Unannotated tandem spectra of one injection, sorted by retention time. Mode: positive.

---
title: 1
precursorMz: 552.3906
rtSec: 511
mz: [184.0738,104.1068,185.0778,125.0057,159.1030,86.0962,165.0913,534.3859,370.3483,258.1115]
intensity: [10000,2168,804,623,569,559,483,424,344,309]

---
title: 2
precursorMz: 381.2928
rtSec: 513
mz: [145.0993,121.1007,105.0690,91.0532,119.0860,131.0839,133.1014,95.0843,135.1160,159.1172,117.0697,147.1190,205.1942,187.1474,173.1293,93.0690,109.0983,107.0844,175.1461,146.1061,201.1654,285.2619,161.1395,134.1044,96.0883,123.1148,160.1192,259.2432]
intensity: [10000,8931,7266,6230,6104,5469,5156,4875,4778,4468,4165,3953,3452,3411,3320,2445,2333,2114,1924,1868,1593,1550,1543,1403,1395,1395,1289,1163]

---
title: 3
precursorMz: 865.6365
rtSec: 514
mz: [485.3624,403.2843,486.3634,484.3543,483.3483,404.2890,487.3648,321.2781,227.1080]
intensity: [10000,4080,3101,2756,1602,955,670,579,430]

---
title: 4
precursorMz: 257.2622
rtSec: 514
mz: [102.0888,148.9708,81.0695,225.8951,115.9623,228.9055,126.9798,116.1093]
intensity: [10000,5400,3560,3344,3253,3253,2424,2393]

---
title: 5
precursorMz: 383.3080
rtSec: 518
mz: [95.0841,135.1162,107.0847,121.1002,109.1003,105.0694,93.0681,175.1502,147.1183,133.0995,119.0852,149.1355,161.1324,323.2257,123.1149,91.0533,137.1307,287.2686,81.0669,205.1953,110.1034,305.2850,191.1802,97.1013,306.2903,122.1054,106.0741,134.1053]
intensity: [10000,8589,7524,6704,5278,4749,4399,4294,4250,3853,3420,2585,2551,2491,2480,2465,2043,2017,1968,1716,1552,1525,1410,1361,1186,1175,1033,1027]

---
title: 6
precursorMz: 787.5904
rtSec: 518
mz: [405.3001,406.3042,401.2686,184.0738,402.2710,403.2799,407.3094]
intensity: [10000,3086,2742,2333,2216,837,414]

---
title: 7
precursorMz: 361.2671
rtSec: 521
mz: [95.0485,107.0486,95.0844,105.0698,121.0638,93.0688,131.0845,119.0851,117.0693,145.1014,121.1008,107.0844,91.0525,133.1017,205.1588,147.1169,143.0864,301.2546,109.0999,135.1143,171.1171,96.0504,135.0778,185.1317,129.0673,201.1654,157.1000,133.0654]
intensity: [10000,3000,1688,1628,1628,1403,1232,1216,1151,1146,1001,999,988,986,879,836,801,797,765,758,753,737,717,516,490,467,409,404]

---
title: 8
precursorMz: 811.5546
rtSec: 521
mz: [433.2950,434.2985,401.2683,402.2702,435.3027]
intensity: [10000,2340,1976,551,369]

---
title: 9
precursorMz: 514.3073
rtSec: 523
mz: [178.0507,372.2544,412.2893,238.0727,160.0392,134.0585,283.2624,256.2635,394.2754,239.0757,284.2665,196.0601,242.1189,354.2535,373.2682,161.0406,132.0431,413.2866,412.2309,162.0486,512.5031,136.0397,202.0530,149.1335,355.2462,260.1317,326.2504,496.3033]
intensity: [10000,7788,7749,7139,6123,3311,3232,2700,1908,1702,1702,1494,1472,1434,1390,1265,1232,1112,987,954,933,883,845,764,758,747,742,736]

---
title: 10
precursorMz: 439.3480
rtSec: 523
mz: [203.1797,189.1636,191.1799,133.1000,205.1971,201.1653,149.1331,147.1171,204.1826,135.1156,107.0842,121.1011,109.1009,161.1316,215.1802,163.1491,95.0840,175.1483,192.1833,137.1313,119.0841,249.1846,177.1651,217.1943,167.1083,190.1673,159.1140,393.3578]
intensity: [10000,4487,3127,1967,1963,1890,1641,1406,1323,1300,1277,1243,1166,1080,1004,951,886,845,721,710,682,670,652,609,583,521,468,453]

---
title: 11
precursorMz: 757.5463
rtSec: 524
mz: [401.2674,402.2724,379.2844,380.2863,403.2709]
intensity: [10000,2913,1896,464,305]

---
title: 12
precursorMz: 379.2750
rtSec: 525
mz: [113.0608,95.0505,311.1982,219.2104,107.0878,107.0450,135.1143,133.1004,199.1430,109.0607,329.1890,96.0790,307.0201,127.0327,95.0864,114.0632,223.1693,149.1298]
intensity: [10000,6950,4463,4122,4047,3561,3267,2683,2611,2511,2146,2024,2024,1999,1926,1926,1902,1853]

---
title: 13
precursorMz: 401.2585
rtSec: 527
mz: [113.0593,125.0216,95.0473,375.2215,299.2387,333.2119,341.2460,133.0993,145.1002,376.2349,361.2037,133.9746,357.2158,116.9846,93.0682,319.2629,177.0049,158.9973,126.0242,358.2136,223.1717,95.0830,107.0819,121.0618,98.9756,323.2315,181.1255,96.0471]
intensity: [10000,3486,3052,2129,1680,1403,1215,1081,960,947,922,876,872,846,717,691,654,633,578,545,540,520,511,499,490,482,461,453]

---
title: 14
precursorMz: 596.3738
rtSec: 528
mz: [301.2542,333.1726,435.2090,113.0586,334.1787,335.1708,373.1848,187.0261,319.2664,302.2576,235.0637,95.0482,183.0329,437.2002,209.0475,237.0758,249.0811,147.1168,205.1583,225.0448,235.1012,207.0690,375.1821,283.2404,201.0426,193.0531,253.0740,199.0300]
intensity: [10000,8506,4609,3875,3872,3831,3428,3049,2629,2520,2422,2386,2089,1959,1947,1702,1621,1615,1611,1569,1562,1543,1515,1512,1498,1490,1484,1456]

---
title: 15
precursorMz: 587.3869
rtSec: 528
mz: [209.1204,375.2223,218.1266,357.2126,398.2597,417.2330,113.0588,399.2238,219.0192,333.2117,301.2523,376.2314,398.7629,361.2064,197.1219,98.9730,188.1194,210.1261,358.2159,418.2399,558.0208,177.0076,201.0089,173.0116,179.1094,158.9963,139.0762,105.0689]
intensity: [10000,5732,4634,2284,2170,2015,1737,1226,1174,1142,1096,1086,1054,820,799,737,640,607,543,502,492,438,432,424,422,416,407,404]

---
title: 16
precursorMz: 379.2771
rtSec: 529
mz: [113.0589,95.0483,121.1002,135.1164,93.0692,131.0847,95.0845,105.0688,107.0848,145.1012,91.0535,119.0850,133.1009,107.0485,136.0388,159.1162,109.1010,219.2120,117.0694,147.1165,171.1176,143.0851,114.0626,129.0692,139.0751,185.1325,121.0645,173.1320]
intensity: [10000,6050,1393,1388,1315,1200,1113,1091,1022,986,884,880,880,811,735,682,651,633,594,594,573,565,547,538,529,519,484,473]

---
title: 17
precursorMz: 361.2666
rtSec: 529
mz: [95.0482,107.0486,145.0992,91.0526,95.0850,131.0862,121.0646,105.0673,283.2429,109.0988,93.0692,107.0845,119.0843,129.0697,133.1011,135.0794,143.0857,117.0695,171.1176,121.1001,147.0810,96.0511,185.1334,135.1188,157.1024,130.0717,219.2101,173.1332]
intensity: [10000,3381,1749,1477,1450,1356,1285,1205,1129,1125,1082,1074,1045,922,887,867,821,811,731,723,707,706,682,649,620,585,555,547]

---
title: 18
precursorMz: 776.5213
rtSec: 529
mz: [401.2681,398.2603,402.2715,398.7620,209.1206,218.1259]
intensity: [10000,1802,1064,948,745,641]

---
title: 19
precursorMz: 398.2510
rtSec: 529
mz: [113.0593,375.2232,333.2113,357.2125,95.0480,98.9729,177.0095,361.2046,134.9970,315.2021,135.1142,209.1212,125.0178,358.2187,107.0856,334.2137,140.9867,139.0756,93.0685,219.0204,133.1000,91.0515,131.0847,187.0304,158.9941,376.2246,188.1149,105.0696]
intensity: [10000,8071,6245,4478,3794,2502,1942,1934,1848,1836,1805,1779,1569,1553,1471,1225,1176,1167,1100,1100,1073,1049,1036,1018,964,961,945,927]

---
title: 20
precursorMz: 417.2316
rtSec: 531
mz: [136.0384,152.0335,236.0943,232.0992,218.0820,108.0440,154.0501,246.1115,134.0237,205.1237,264.1262,204.0683,278.1414,331.2140,109.1012,180.0290,260.1363,93.0700,95.0841,162.0567,155.0506,123.1151,316.1935,119.0856,153.0340,258.1155,107.0852,288.1640]
intensity: [10000,9277,3669,3484,3367,3230,2203,1708,1522,1510,1479,1429,1429,1423,1201,1169,1096,1077,1071,1009,996,922,916,909,903,885,879,879]

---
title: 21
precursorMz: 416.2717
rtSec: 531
mz: [136.0387,152.0331,154.0496,218.0826,204.0677,246.1123,222.0775,232.1001,250.1061,236.0931,137.0407,133.1010,134.0222,109.0994,180.0268,95.0806,108.0463,313.2066,416.2776,135.1163,110.0567,162.0561,107.0849,264.1243,151.0754,123.1176,153.0419,208.0610]
intensity: [10000,5454,2854,2124,1650,1310,1240,1213,1155,1072,1010,918,852,800,771,717,715,714,679,649,630,627,622,575,561,537,530,528]

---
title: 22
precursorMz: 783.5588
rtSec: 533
mz: [401.2676,402.2715,405.2997,403.2740,406.3017,184.0733]
intensity: [10000,5093,1982,892,468,418]

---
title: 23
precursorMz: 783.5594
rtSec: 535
mz: [401.2682,405.2997,402.2712,406.3030,184.0738,403.2757]
intensity: [10000,7363,2644,825,537,481]

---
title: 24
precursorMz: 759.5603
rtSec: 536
mz: [377.2672,405.2990,378.2714,406.3026,402.2690,401.2671,184.0736,379.2790]
intensity: [10000,7505,2184,1957,817,757,632,334]

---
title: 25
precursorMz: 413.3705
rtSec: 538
mz: [149.0956,189.1275,150.0996,190.1304,203.1435,175.1094,174.0990,136.0423,121.1018]
intensity: [10000,7153,1205,1111,926,648,572,359,352]

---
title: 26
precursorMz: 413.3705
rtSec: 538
mz: [149.0961,189.1284,150.1010,175.1123,190.1326,203.1450,174.1032]
intensity: [10000,6475,1377,1262,881,866,501]

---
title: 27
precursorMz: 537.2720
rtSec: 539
mz: [509.2917,510.2997,508.2492,463.2490,522.2615,438.2704,184.0756,521.2681,437.2736,436.2590,435.2649,109.1014,203.0014,465.2918,422.2428,363.1696,493.2182,464.2686,379.2521,523.2715,155.0119,187.0439,321.2137,107.0818,209.0841,449.2431,282.2915,437.2136]
intensity: [10000,4610,2786,2444,2387,2223,2156,2043,1880,1690,1622,1547,1470,1298,1193,1117,1097,1088,1050,1012,954,926,926,916,869,859,821,821]

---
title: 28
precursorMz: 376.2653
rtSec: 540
mz: [339.2221,223.0472,149.0102,321.2114,340.2265,95.0829,206.9918,167.0201,113.0622,357.2311,121.0984,133.0653,112.0273,95.0494,164.9828,112.9899,185.0274,201.0406,107.0841,265.2498,109.0950,146.9760,183.0313,153.0201,360.2378,208.9978,205.1664,179.9835]
intensity: [10000,4092,2771,2478,1868,1626,1156,1049,1023,997,941,858,845,731,731,718,705,705,699,680,667,667,661,629,616,591,584,578]

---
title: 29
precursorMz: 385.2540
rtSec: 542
mz: [95.0844,121.0990,109.1001,105.0694,135.1162,91.0529,93.0689,107.0847,119.0841,149.1325,133.1001,161.1320,81.0685,175.1477,79.0543,108.0881,123.1155,191.1783,147.1179,134.1079,136.1177,151.1465,287.2732,111.0781,189.1655,148.1201,122.1041,165.1672]
intensity: [10000,8174,7266,6553,6318,5908,5605,4346,4263,4080,3972,3787,2212,2212,1997,1860,1843,1748,1688,1635,1398,1385,1230,1189,1118,1082,1041,952]

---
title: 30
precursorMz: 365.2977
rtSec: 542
mz: [95.0848,121.1005,107.0852,93.0690,109.0995,133.1004,135.1159,105.0691,147.1163,91.0530,119.0847,149.1328,123.1139,161.1320,175.1483,81.0686,110.1044,163.1478,97.1025,205.1940,122.1039,79.0518,191.1840,106.0731,189.1611,92.0570,177.1635,136.1221]
intensity: [10000,9326,8169,6782,6118,5874,5728,4668,3901,3887,3701,2017,1962,1929,1882,1506,1274,1045,883,833,820,787,785,775,752,745,732,729]

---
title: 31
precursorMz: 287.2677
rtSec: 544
mz: [121.0999,105.0697,135.1152,161.1327,147.1180,133.1003,91.0525,95.0846,107.0825,93.0702,175.1471,92.0579,119.0842,191.1779,177.1617,205.1960,81.0691,109.0982,131.0832,163.1491,176.1523,122.1019,120.0893,189.1654,117.0693,123.1170,149.1340,106.0743]
intensity: [10000,9487,6743,6235,6064,6035,5132,4468,4441,3787,3782,3655,3655,2430,2206,2177,2050,1893,1859,1426,1379,1282,1149,1051,1045,1045,958,860]

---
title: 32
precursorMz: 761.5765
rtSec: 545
mz: [405.2988,379.2827,377.2674,406.3022,380.2863,378.2714,407.3057]
intensity: [10000,4121,3159,2502,955,806,430]

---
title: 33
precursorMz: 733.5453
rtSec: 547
mz: [377.2677,379.2823,378.2711,380.2857]
intensity: [10000,2595,2288,492]

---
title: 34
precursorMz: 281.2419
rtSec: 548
mz: [95.0832,133.1013,105.0689,109.1004,119.0855,107.0842,147.1156,91.0529,121.1000,245.2267,93.0680,135.1171,149.1317,161.1331,137.0959,123.1159,97.0987,81.0682,189.1645,111.0786,163.1461,175.1493,134.1031,123.0797,137.1313,106.0739,125.0929,151.1481]
intensity: [10000,9302,8584,8306,7935,7812,7095,6680,6362,5654,5122,3821,3762,3713,3506,3352,2800,2756,2039,1958,1958,1782,1664,1506,1429,1421,1394,1277]

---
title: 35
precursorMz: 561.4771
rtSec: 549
mz: [245.2276,263.2383,161.1318,133.0998,109.1006,147.1171,149.1312,95.0852,121.1002,97.1006,189.1635,135.1168,175.1474,543.4812,123.1144,165.1269,111.1153,246.2305,107.0845,163.1479,119.0847,151.1136,221.2255,193.1585,137.1313,151.1486,179.1433,105.0687]
intensity: [10000,8735,5493,5361,5190,4397,3772,3420,3362,3242,3013,2964,2903,2898,2854,2747,2717,2537,2400,2399,2369,2261,2212,2164,2156,1956,1881,1731]

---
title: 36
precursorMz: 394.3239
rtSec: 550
mz: [132.1016,86.0953,121.1003,133.1019,95.0827,135.1151,119.0835,161.1303,109.1025,147.1164,91.0547,105.0678,107.0844,81.0688,123.1147,93.0682,263.2346,87.0950,163.1497,175.1509,149.1337,245.2290,125.0841]
intensity: [10000,6807,2057,1875,1399,1251,1238,1061,971,962,755,753,667,630,605,522,479,476,465,463,430,324,317]

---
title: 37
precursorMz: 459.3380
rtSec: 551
mz: [165.0903,205.1234,337.2035,177.0906,203.1071,191.1056,149.0964,166.0938,219.1382,189.1249,317.1829,163.1136,319.1961,137.0958,231.1437,187.1154,123.1120,175.1113,189.0914,413.3383,201.1287,419.1245,179.1054,231.0227,433.1021,121.1051,457.3417,190.0879]
intensity: [10000,2695,2041,1611,1498,1467,1411,1096,919,906,855,711,672,591,585,573,570,567,537,516,513,462,456,447,438,429,384,372]

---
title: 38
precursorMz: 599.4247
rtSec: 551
mz: [337.2051,319.1957,338.2097,320.1975,355.2206,109.1017,365.2450,171.1187]
intensity: [10000,2808,1472,649,382,380,334,314]

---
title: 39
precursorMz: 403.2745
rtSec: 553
mz: [195.0662,343.2638,107.0828,166.9872,245.0291,197.0786,136.0381,341.3076,189.0016,241.0296,155.0411,212.1104,249.9364,337.2002,121.0977,143.0856,181.0527,115.9612,255.1182,311.9499]
intensity: [10000,9931,9682,8123,7934,7874,7620,6997,5872,5747,5185,5185,5125,5125,4936,4936,4871,4811,4811,4811]

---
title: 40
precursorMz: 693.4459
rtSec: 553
mz: [337.1700,339.1601,335.1671,189.0072,225.0388,355.1905,203.0207,338.1747,239.0567,336.1699,174.9916,379.2875,185.0101,241.0547,195.0704,227.0408,334.1610,253.0718,157.0163,235.1017,279.0932,413.2219,199.0278,187.0046,190.9993,170.9901,217.0403,267.0928]
intensity: [10000,3381,2075,1917,1821,1704,1588,1364,1216,1152,1027,906,853,853,735,659,646,641,635,614,608,599,596,587,573,543,543,505]

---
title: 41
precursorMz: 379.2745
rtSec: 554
mz: [339.2253,340.2291,343.2175,357.2363,321.2148,98.9751,130.9995,167.0249,112.9935,217.0056,97.9699,106.9786,121.0660,149.0111,175.0417]
intensity: [10000,4295,3783,3449,2940,2667,2471,2333,2117,1666,1568,1568,1529,1510,1470]

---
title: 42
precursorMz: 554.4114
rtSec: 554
mz: [339.2222,321.2079,357.2300,340.2212,149.0106,223.0521,339.2904,167.0219,376.2821,395.2488,135.1151,413.2548,244.1495,209.0306,149.1356,207.1375,95.0792,376.7777,121.1018,131.0013,343.2146,144.1039,184.0726,377.2784,173.1374,91.0487,552.3668,191.0170]
intensity: [10000,2842,1549,1399,1326,1116,1066,1000,860,826,726,717,683,580,516,440,417,417,410,400,383,356,356,350,337,323,320,313]

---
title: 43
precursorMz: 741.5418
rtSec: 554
mz: [413.2205,379.2821,388.2730,265.2539,339.2898,415.2198,380.2851,388.7754,247.2427,210.1285,359.2271,381.2872,403.2820,414.2261,273.0638,339.2201,245.0336,266.2566,411.2182,355.1968,382.2924,259.0497,180.1160,287.0772,340.2925,416.2172,111.1169,135.1167]
intensity: [10000,7881,7314,7002,4299,3650,3638,3608,2998,2656,2363,2363,2360,2010,1693,1644,1425,1361,1357,1301,1270,1171,1164,1111,1044,1044,1037,1033]

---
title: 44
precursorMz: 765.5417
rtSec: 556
mz: [403.2841,400.2748,404.2859,303.2689,210.1273,359.2288,400.7767,401.2375,437.2187,377.2328,419.2475,439.2123,395.2109,304.2727,405.2844,370.2632,438.2280,377.2006,375.1995,321.2787,339.2952,265.2511,335.1856,388.2756,184.0750,285.2585,263.2343,409.2617]
intensity: [10000,6938,4058,3967,3591,3547,3215,2466,2062,1802,1733,1692,1498,1482,1462,1395,1257,1125,1092,1072,1050,1039,1031,1020,1003,912,895,851]

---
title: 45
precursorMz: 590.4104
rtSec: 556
mz: [359.2290,377.2344,210.1282,401.2413,189.1256,400.2740,198.1306,419.2467,378.2355,360.2277,219.0201,335.2268,98.9723,370.7755,402.2384,400.2410,400.7898,134.9966,95.0881,304.2720,285.2536,438.2190,121.1043,135.1149,169.0151,93.0702,199.0260,377.1711]
intensity: [10000,5679,4048,3284,3127,3040,3000,2688,2281,2146,1917,1497,1476,1287,1212,1124,1049,1042,1002,995,981,961,894,840,833,779,758,738]

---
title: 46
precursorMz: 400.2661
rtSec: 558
mz: [359.2277,377.2399,335.2270,119.0835,105.0692,133.0995,98.9738,147.1186,145.1019,189.1228,180.1182,145.0842,173.1316,341.3023,343.2651,215.1796,360.2262,95.0845,210.1259,131.0811,123.1175,203.1800,303.2726,285.2549,135.1155,123.0781,173.0226,121.0989]
intensity: [10000,7163,2756,2693,2676,2198,2162,2153,2108,2090,2000,1693,1676,1649,1577,1549,1549,1532,1477,1415,1405,1378,1378,1333,1316,1261,1243,1234]

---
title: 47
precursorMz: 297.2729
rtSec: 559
mz: [135.1158,121.1004,95.0838,107.0840,93.0691,247.2420,97.0628,111.0815,91.0529,109.0998,149.1328,97.1032,163.1490,111.1146,191.1781,139.1141,105.0694,265.2525,125.0983,122.1025,181.1569,177.1611,150.1336,266.2591,83.0821,195.1712,79.0514,167.1396]
intensity: [10000,9111,8774,8403,7070,6357,5029,4177,3650,3623,3447,3147,2957,2922,2390,2201,2145,2130,2040,1577,1444,1360,1289,1289,1107,1107,1100,1065]

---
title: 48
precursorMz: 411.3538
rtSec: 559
mz: [203.1788,189.1643,133.1002,161.1304,147.1152,149.1325,175.1483,109.0992,201.1643,135.1160,121.0997,177.1648,191.1809,215.1805,107.0848,119.0854,163.1502,123.1153,95.0848,187.1472,217.1939,243.2113,173.1340,159.1182,229.1956,393.3546,193.1614,257.2298]
intensity: [10000,9658,9507,8726,8491,7529,7271,6646,6440,6118,5156,5020,4731,4255,4121,3894,3889,3674,3474,3188,2786,2759,2598,2491,2419,2379,2357,2147]

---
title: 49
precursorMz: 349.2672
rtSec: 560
mz: [179.1435,293.2072,180.1469,123.0810,110.0632,109.0648,105.0712,95.0815,281.1367,259.1335,331.2631,163.1468,98.9742,187.0814,205.1586,107.0900,295.1561,97.0484,133.0982]
intensity: [10000,1927,1184,1034,884,604,590,571,491,445,417,403,398,398,388,379,379,365,360]

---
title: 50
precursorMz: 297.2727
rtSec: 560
mz: [121.1004,135.1159,107.0844,93.0695,149.1323,95.0835,109.1006,97.0636,111.0795,91.0525,97.0990,191.1795,125.0948,247.2409,265.2529,177.1624,163.1474,139.1121,111.1168,153.1271,79.0546,123.1157,205.1962,83.0461,83.0847,122.1039,108.0875,137.1312]
intensity: [10000,8584,7007,6924,5024,4849,3994,3015,2842,2297,2183,2043,1833,1769,1704,1461,1456,1263,891,864,856,848,795,720,703,674,629,624]

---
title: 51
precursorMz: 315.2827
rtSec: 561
mz: [135.1163,121.1002,149.1330,107.0848,109.1003,95.0825,265.2503,93.0705,247.2427,163.1475,139.1121,177.1619,111.0799,125.0952,191.1790,97.0628,97.1003,136.1184,111.1172,91.0533,248.2451,205.1964,195.1789,81.0708,165.1648,123.1180,122.1044,187.1089]
intensity: [10000,9707,5830,5796,3567,3452,3408,3311,3281,2837,2556,2168,2128,2069,2000,1714,1611,1522,1345,1326,1143,1094,1059,1035,1035,1000,916,897]

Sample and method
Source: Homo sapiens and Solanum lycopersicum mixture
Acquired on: maXis
Extract: 70/30 methanol/water, SPE Oasis HLB
Serum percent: 50
Material: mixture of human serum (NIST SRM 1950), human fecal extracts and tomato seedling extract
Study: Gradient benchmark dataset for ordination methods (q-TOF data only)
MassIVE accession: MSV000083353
